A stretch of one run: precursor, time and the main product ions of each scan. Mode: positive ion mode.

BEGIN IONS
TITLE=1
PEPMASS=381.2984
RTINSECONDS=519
143.000 30
153.021 49
167.039 47
170.996 40
174.992 64
185.010 61
187.007 30
189.006 100
201.022 31
203.021 39
END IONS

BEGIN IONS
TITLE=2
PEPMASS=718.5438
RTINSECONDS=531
184.074 74
239.239 12
265.255 9
282.275 11
575.507 12
577.517 100
578.523 50
579.533 18
715.595 10
716.603 9
END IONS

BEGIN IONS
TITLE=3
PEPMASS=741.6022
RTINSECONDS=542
184.074 12
599.510 5
603.536 100
604.538 22
741.602 9
END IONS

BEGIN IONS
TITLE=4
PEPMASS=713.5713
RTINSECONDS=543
101.097 7
135.115 10
306.288 8
337.280 8
411.356 14
437.362 7
575.510 100
576.512 22
711.421 8
713.570 46
END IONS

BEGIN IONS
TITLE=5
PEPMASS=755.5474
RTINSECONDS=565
184.075 100
361.273 7
392.293 8
END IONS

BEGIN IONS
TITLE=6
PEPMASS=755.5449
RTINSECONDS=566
184.074 100
361.277 10
389.309 5
392.299 5
505.341 4
END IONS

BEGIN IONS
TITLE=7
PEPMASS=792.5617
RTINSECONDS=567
184.075 100
185.078 20
267.267 11
603.533 14
604.542 56
605.549 36
606.544 25
651.531 15
652.544 11
653.567 9
END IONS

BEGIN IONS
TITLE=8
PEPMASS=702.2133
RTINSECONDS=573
167.054 9
184.074 100
223.064 20
281.050 12
285.010 9
299.061 32
339.289 11
355.073 34
359.031 23
429.088 15
END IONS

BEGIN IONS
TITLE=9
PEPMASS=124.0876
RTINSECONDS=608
114.092 13
115.964 4
121.968 3
124.087 100
END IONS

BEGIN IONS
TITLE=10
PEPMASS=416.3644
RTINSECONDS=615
122.074 11
123.077 6
149.097 8
150.067 25
151.076 100
152.082 19
177.092 13
191.109 47
206.132 4
416.365 31
END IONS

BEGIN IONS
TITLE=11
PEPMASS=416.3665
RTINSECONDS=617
107.048 5
150.068 28
151.075 100
152.084 17
163.075 5
164.087 4
177.092 10
191.109 37
205.124 6
416.366 37
END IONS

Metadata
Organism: Homo sapiens
Mass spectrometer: maXis
Clinical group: healthy
Method: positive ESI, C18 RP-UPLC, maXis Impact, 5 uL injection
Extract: methanol-water (4:1)
Material: breast milk
